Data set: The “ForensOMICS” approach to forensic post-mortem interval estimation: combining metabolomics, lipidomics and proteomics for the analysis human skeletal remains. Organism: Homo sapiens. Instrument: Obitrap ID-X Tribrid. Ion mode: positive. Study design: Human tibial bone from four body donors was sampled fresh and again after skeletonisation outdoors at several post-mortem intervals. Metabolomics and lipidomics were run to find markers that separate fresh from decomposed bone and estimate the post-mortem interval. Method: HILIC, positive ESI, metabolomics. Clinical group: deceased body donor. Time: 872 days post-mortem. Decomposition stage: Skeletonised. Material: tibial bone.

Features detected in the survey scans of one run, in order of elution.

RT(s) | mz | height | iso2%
283 | 355.160 | 1.6e5 | -
283 | 377.143 | 1.3e5 | -
283 | 583.743 | 4.0e4 | -
284 | 712.005 | 4.4e5 | -
284 | 638.470 | 3.6e5 | -
284 | 187.180 | 3.5e5 | -
284 | 799.555 | 2.2e5 | -
284 | 753.469 | 1.8e5 | -
284 | 624.454 | 1.7e5 | -
284 | 482.404 | 1.6e5 | -
284 | 243.169 | 1.6e5 | -
284 | 709.945 | 1.6e5 | -
284 | 538.009 | 1.5e5 | -
284 | 567.360 | 1.4e5 | -
284 | 734.519 | 1.4e5 | -
284 | 181.052 | 1.4e5 | -
284 | 555.352 | 1.3e5 | -
284 | 478.974 | 1.3e5 | -
284 | 596.508 | 1.2e5 | -
284 | 593.086 | 1.2e5 | -
284 | 858.600 | 1.2e5 | -
284 | 596.711 | 1.2e5 | -
284 | 491.875 | 1.1e5 | -
284 | 793.062 | 1.0e5 | -
284 | 583.408 | 9.9e4 | -
284 | 708.509 | 9.3e4 | -
284 | 521.334 | 9.0e4 | -
284 | 514.389 | 8.4e4 | -
284 | 924.138 | 8.4e4 | -
284 | 534.386 | 8.1e4 | -
284 | 543.338 | 6.8e4 | -
284 | 651.454 | 6.3e4 | -
284 | 760.461 | 6.3e4 | -
284 | 172.169 | 6.0e4 | -
284 | 892.538 | 5.7e4 | -
284 | 757.033 | 5.7e4 | -
284 | 377.326 | 5.5e4 | -
284 | 849.516 | 5.4e4 | -
284 | 837.087 | 5.3e4 | -
284 | 600.381 | 5.2e4 | -
284 | 820.508 | 4.8e4 | -
284 | 859.100 | 4.4e4 | -
284 | 274.273 | 4.4e4 | -
284 | 170.153 | 4.4e4 | -
284 | 413.214 | 4.0e4 | -
284 | 203.034 | 4.0e4 | -
284 | 886.050 | 3.9e4 | -
284 | 328.232 | 3.9e4 | -
284 | 211.107 | 5.7e4 | -
284 | 363.165 | 4.3e4 | -
285 | 174.148 | 3.1e5 | -
285 | 173.459 | 1.3e5 | -
285 | 506.391 | 8.5e4 | -
285 | 270.144 | 4.7e4 | -
285 | 114.127 | 4.6e4 | -
285 | 666.467 | 4.6e4 | -
285 | 170.092 | 4.0e4 | -
287 | 293.121 | 2.0e5 | -
287 | 514.225 | 5.5e4 | -
287 | 271.139 | 4.6e4 | -
287 | 611.720 | 4.6e4 | -
287 | 492.244 | 1.9e5 | -
287 | 254.113 | 1.2e5 | -
287 | 539.717 | 6.1e4 | -
287 | 608.096 | 4.4e4 | -
288 | 130.097 | 4.6e4 | -
290 | 196.133 | 5.9e4 | -
290 | 637.113 | 4.4e4 | -
291 | 312.154 | 7.3e4 | -
291 | 136.061 | 2.4e5 | -
291 | 351.163 | 1.1e5 | -
292 | 329.181 | 4.8e5 | -
292 | 173.461 | 1.4e5 | -
292 | 311.170 | 5.8e4 | -
292 | 256.128 | 4.0e4 | -
292 | 442.229 | 5.1e4 | -
293 | 183.112 | 7.8e4 | -
293 | 228.102 | 4.8e4 | -
293 | 640.402 | 4.1e4 | -
294 | 519.041 | 6.0e4 | -
294 | 627.434 | 4.0e4 | -
294 | 126.055 | 5.1e5 | -
294 | 188.070 | 1.8e5 | -
294 | 252.095 | 9.8e4 | -
294 | 212.102 | 7.9e4 | -
294 | 128.085 | 6.8e4 | -
294 | 251.200 | 5.0e4 | -
294 | 269.210 | 4.8e4 | -
294 | 250.999 | 4.4e4 | -
295 | 543.338 | 4.1e4 | -
295 | 158.153 | 2.9e5 | -
295 | 145.097 | 1.9e5 | -
295 | 330.165 | 6.5e4 | -
295 | 279.169 | 6.1e4 | -
296 | 267.106 | 1.1e5 | -
296 | 228.097 | 4.4e4 | -
296 | 218.138 | 9.6e4 | -
297 | 174.123 | 2.5e5 | -
297 | 598.417 | 5.9e4 | -
298 | 184.063 | 4.9e5 | -
